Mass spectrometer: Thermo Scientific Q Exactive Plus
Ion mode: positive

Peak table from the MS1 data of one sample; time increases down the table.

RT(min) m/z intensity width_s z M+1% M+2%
0.63 86.0963 3.2e7 3 - - -
0.63 129.0195 7.9e6 2 - - -
0.65 91.5422 5.8e7 3 - - -
0.65 123.0401 3.7e7 3 - - -
0.66 110.0085 3.1e8 3 1 9 15
0.66 84.9597 2.0e8 5 1 1 1
0.66 86.0964 1.9e8 5 1 7 -
0.66 82.5372 1.7e8 3 1 0 -
0.66 90.5257 1.2e8 3 - - -
0.66 83.5359 5.1e7 3 - - -
0.68 151.0350 2.9e8 4 1 4 14
0.68 128.0190 2.7e8 4 1 3 14
0.68 82.0139 2.3e8 4 1 2 17
0.68 94.0449 1.4e8 3 1 1 -
0.68 241.9992 1.0e8 4 1 24 27
0.68 100.0241 7.8e7 4 1 2 15
0.68 265.0152 5.8e7 4 1 24 28
0.68 81.5207 5.8e7 3 - - -
0.68 223.9887 4.9e7 4 1 23 25
0.68 257.9767 3.4e7 3 1 13 12
0.68 152.0358 3.2e7 5 1 10 7
0.68 129.0198 3.0e7 4 1 9 4
0.68 169.0456 2.1e7 5 1 3 16
0.68 86.9926 2.1e7 3 1 14 16
0.68 94.5451 1.9e7 2 - - -
0.68 218.9834 1.8e7 4 1 22 27
0.68 146.0296 1.8e7 5 1 11 14
0.68 200.9726 1.4e7 4 1 20 22
0.68 92.5410 1.2e7 5 - - -
0.68 94.5466 1.2e7 3 - - -
0.68 101.0250 1.1e7 4 1 7 -
0.68 136.0078 9.4e6 3 - - -
0.68 234.9608 9.0e6 3 1 13 13
0.68 92.0426 8.8e6 5 - - -
0.68 280.9927 8.6e6 3 1 18 15
0.68 141.0507 6.4e6 3 1 15 17
0.68 118.0347 5.9e6 4 - - -
0.68 182.9619 5.8e6 5 - - -
0.69 125.9860 2.4e8 3 1 3 1
0.69 84.9597 2.3e8 3 1 1 1
0.69 103.1228 8.8e7 4 1 5 -
0.69 99.5309 7.4e7 3 - - -
0.69 239.9662 6.8e7 3 1 12 13
0.69 167.0126 6.0e7 3 1 5 -
0.69 143.9966 5.2e7 3 1 3 -
0.69 111.0093 4.8e7 3 1 5 3
0.69 216.9504 3.9e7 3 1 13 13
0.69 83.0376 3.4e7 4 - - -
0.69 83.0147 3.4e7 3 1 4 2
0.69 198.9396 2.7e7 3 1 7 15
0.69 95.0437 2.2e7 4 - - -
0.69 83.0388 1.9e7 5 - - -
0.69 91.0273 1.9e7 3 - - -
0.69 214.9171 1.7e7 3 - - -
0.69 102.9700 1.7e7 3 - - -
0.69 94.5454 1.5e7 4 - - -
0.69 97.9912 1.3e7 3 - - -
0.69 125.0377 1.1e7 3 - - -
0.69 255.9438 9.9e6 3 - - -
0.69 124.0409 9.5e6 3 - - -
0.69 111.0389 7.2e6 3 - - -
0.69 105.0031 6.8e6 4 1 16 16
0.69 92.5221 6.7e6 3 - - -
0.69 185.0231 6.2e6 3 - - -
0.69 139.5270 6.2e6 5 - - -
0.69 232.9278 6.2e6 3 - - -
0.69 88.9525 5.1e6 3 - - -
0.69 92.0439 5.0e6 5 - - -
0.70 82.5372 1.9e8 3 1 2 -
0.70 84.0808 7.4e7 4 1 11 -
0.70 145.1697 3.6e7 3 1 9 -
0.70 235.1650 2.6e7 3 1 11 -
0.70 109.0808 1.3e7 3 - - -
0.70 131.1289 1.1e7 3 - - -
0.70 129.5759 5.5e6 3 - - -
0.70 114.1024 5.2e6 3 - - -
0.71 147.1125 6.4e8 3 1 7 -
0.71 130.0860 3.0e8 3 1 7 -
0.71 309.1652 6.7e7 3 1 14 -
0.71 133.0970 5.4e7 3 1 4 -
0.71 186.0815 4.1e7 3 2 15 -
0.71 116.0704 3.6e7 3 - - -
0.71 188.1755 2.6e7 3 1 9 -
0.71 163.1075 1.9e7 3 - - -
0.71 129.1020 1.4e7 3 - - -
0.71 146.0810 1.0e7 2 - - -
0.71 279.1547 8.7e6 2 - - -
0.71 215.0876 8.7e6 4 - - -
0.71 389.1661 8.6e6 2 1 20 -
0.71 231.0651 7.2e6 2 - - -
0.71 177.0762 5.3e6 2 - - -
0.72 175.1187 1.5e8 5 1 6 -
0.72 156.0767 1.0e8 3 1 6 -
0.73 189.1595 7.8e7 4 1 9 -
0.73 169.0945 6.8e6 3 - - -
0.75 246.1809 3.8e7 2 1 11 -
0.75 357.2489 1.1e7 2 - - -
0.75 287.2437 7.0e6 3 - - -
0.76 106.0497 5.8e7 3 1 3 -
0.76 133.0605 1.3e7 4 - - -
